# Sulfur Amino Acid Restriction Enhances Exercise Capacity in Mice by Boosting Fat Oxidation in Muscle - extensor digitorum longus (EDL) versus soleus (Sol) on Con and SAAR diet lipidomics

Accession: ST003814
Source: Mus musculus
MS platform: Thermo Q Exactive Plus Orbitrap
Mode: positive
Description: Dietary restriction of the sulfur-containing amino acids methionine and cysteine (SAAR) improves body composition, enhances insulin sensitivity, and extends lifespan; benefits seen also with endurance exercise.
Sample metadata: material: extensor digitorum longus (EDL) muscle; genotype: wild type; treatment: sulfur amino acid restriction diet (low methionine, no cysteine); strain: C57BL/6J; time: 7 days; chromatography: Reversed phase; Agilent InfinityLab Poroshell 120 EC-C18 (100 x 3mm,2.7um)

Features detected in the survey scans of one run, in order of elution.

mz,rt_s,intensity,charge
828.516,739,2.7e5,1
477.467,741,1.9e6,1
465.478,741,7.8e5,1
393.336,741,5.3e5,1
518.421,741,5.0e5,1
439.462,741,5.0e5,1
453.478,741,4.4e5,1
576.572,741,3.4e5,-
816.719,741,3.4e5,1
442.389,741,3.4e5,-
284.295,741,2.8e5,-
732.662,741,2.7e5,1
463.378,742,1.1e6,1
414.411,742,8.8e5,1
531.475,742,7.7e5,1
605.300,742,6.6e5,1
528.478,742,6.2e5,1
509.493,742,5.8e5,1
491.483,742,4.7e5,1
514.462,742,4.0e5,-
498.452,742,3.2e5,-
550.556,742,3.0e5,1
732.688,742,2.6e5,-
752.523,744,8.6e5,1
648.629,744,4.5e5,1
526.520,744,4.3e5,1
608.598,744,4.2e5,1
753.723,744,3.6e5,-
860.745,744,3.5e5,-
362.305,744,3.5e5,-
536.468,744,2.9e5,-
550.483,744,2.8e5,-
723.541,744,2.5e5,-
678.640,744,2.5e5,-
413.415,744,2.4e5,-
554.551,744,2.4e5,-
701.561,745,2.1e6,1
622.614,745,7.9e5,1
451.451,745,4.3e5,1
470.411,745,2.8e5,-
561.536,745,2.7e5,-
477.442,745,2.4e5,-
489.478,747,2.0e6,1
578.587,747,1.5e6,1
839.555,747,1.5e6,1
566.551,747,1.2e6,1
410.339,747,9.9e5,1
433.415,747,9.3e5,1
566.587,747,9.1e5,1
838.559,747,9.0e5,-
549.525,747,7.9e5,1
524.540,747,6.8e5,1
501.464,747,6.5e5,-
822.528,747,5.5e5,1
834.528,747,5.2e5,1
447.431,747,4.7e5,1
844.510,747,4.2e5,1
468.478,747,3.5e5,1
623.504,747,3.0e5,1
866.833,747,2.5e5,-
552.572,748,1.2e6,1
636.629,748,9.5e5,1
884.544,748,7.5e5,1
516.478,748,5.5e5,1
826.538,748,5.2e5,1
530.493,748,4.6e5,1
650.645,748,3.7e5,1
544.509,748,2.5e5,-
384.334,748,2.5e5,-
495.514,748,2.4e5,-
445.368,749,6.1e5,1
835.560,749,3.5e5,1
383.352,749,2.7e5,-
443.388,751,1.8e6,-
980.646,751,1.7e6,1
716.522,751,3.6e5,1
497.305,751,2.7e5,-
985.602,751,2.6e5,1
540.499,751,2.6e5,-
354.373,752,4.3e5,-
726.505,754,1.9e6,1
818.735,754,1.0e6,-
551.504,754,3.4e5,1
663.640,755,8.7e5,1
824.520,755,4.2e5,1
740.544,755,3.0e5,-
689.560,756,1.8e6,1
802.736,756,9.7e5,-
865.571,756,6.9e5,1
542.494,756,4.2e5,1
950.636,756,4.1e5,1
428.373,756,3.5e5,-
764.538,758,7.9e5,1
472.400,758,7.2e5,1
752.538,758,6.0e5,1
682.460,758,5.7e5,1
676.304,758,3.9e5,1
647.423,759,1.3e6,1
383.331,759,9.8e5,-
423.362,759,6.6e5,1
738.522,759,6.3e5,1
939.596,759,6.2e5,1
665.434,759,4.5e5,1
624.593,759,3.4e5,-
461.399,759,3.4e5,-
741.551,759,2.6e5,-
782.713,761,1.1e6,1
791.707,761,2.9e5,-
353.341,762,6.1e5,1
790.537,762,6.0e5,1
728.667,762,4.3e5,1
488.395,762,3.5e5,-
793.549,762,2.6e5,1
411.362,763,1.9e6,1
522.597,763,1.8e6,1
780.532,763,1.0e6,1
770.714,763,1.0e6,1
749.533,763,9.8e5,1
771.515,763,7.4e5,1
395.388,763,7.4e5,1
444.391,763,5.5e5,-
506.363,763,4.9e5,1
431.352,763,4.8e5,-
492.405,763,4.5e5,1
760.693,763,3.5e5,1
705.590,763,3.3e5,1
412.342,763,3.2e5,-
784.491,763,2.4e5,-
754.518,765,8.9e5,1
798.544,765,6.1e5,1
777.497,765,2.9e5,-
770.513,765,2.4e5,-
681.428,766,1.6e6,1
768.533,766,9.1e5,1
726.486,766,4.8e5,-
433.331,766,3.7e5,1
561.561,766,3.5e5,1
769.759,766,2.9e5,-
374.305,768,8.0e5,1
665.597,768,7.0e5,-
671.609,768,6.8e5,1
445.404,768,6.1e5,-
933.547,768,4.9e5,1
797.688,768,4.4e5,1
742.481,768,4.3e5,1
703.410,768,2.7e5,-
674.287,768,2.6e5,-
880.590,768,2.5e5,1
742.538,769,1.1e6,1
651.535,769,7.8e5,1
909.546,769,7.2e5,1
823.560,769,3.6e5,1
413.362,769,3.1e5,-
517.344,769,2.4e5,1
911.565,770,8.3e5,1
399.362,770,2.7e5,-
887.564,772,1.9e6,1
852.554,772,1.6e6,1
627.534,772,1.5e6,1
760.490,772,5.5e5,1
718.644,772,3.0e5,-
777.847,772,2.5e5,1
385.346,773,7.1e5,1
594.582,773,3.7e5,1
584.525,773,3.4e5,1
816.492,773,3.1e5,1
836.590,773,3.0e5,1
776.521,775,1.3e6,1
766.538,775,3.2e5,1
779.236,775,2.3e5,-
342.336,775,2.3e5,-
649.402,776,9.7e5,1
850.535,776,9.4e5,1
409.404,776,6.4e5,1
666.428,776,4.1e5,1
696.475,777,2.1e6,1
366.373,777,1.8e6,1
768.533,777,1.5e6,1
782.546,777,1.0e6,1
679.449,777,9.4e5,1
812.558,777,7.0e5,1
796.565,777,5.1e5,1
355.320,777,4.7e5,1
717.426,777,3.2e5,-
397.331,777,2.7e5,-
794.547,779,1.9e6,1
858.525,779,1.3e6,1
740.501,779,8.4e5,1
792.574,779,4.0e5,1
788.543,779,4.0e5,1
753.497,779,3.8e5,-
791.512,779,3.8e5,1
517.389,779,3.7e5,1
750.562,779,2.5e5,1
784.528,779,2.4e5,1
755.502,779,2.4e5,1
816.553,780,1.6e6,1
369.336,780,1.2e6,1
418.331,780,7.8e5,1
930.607,780,5.3e5,1
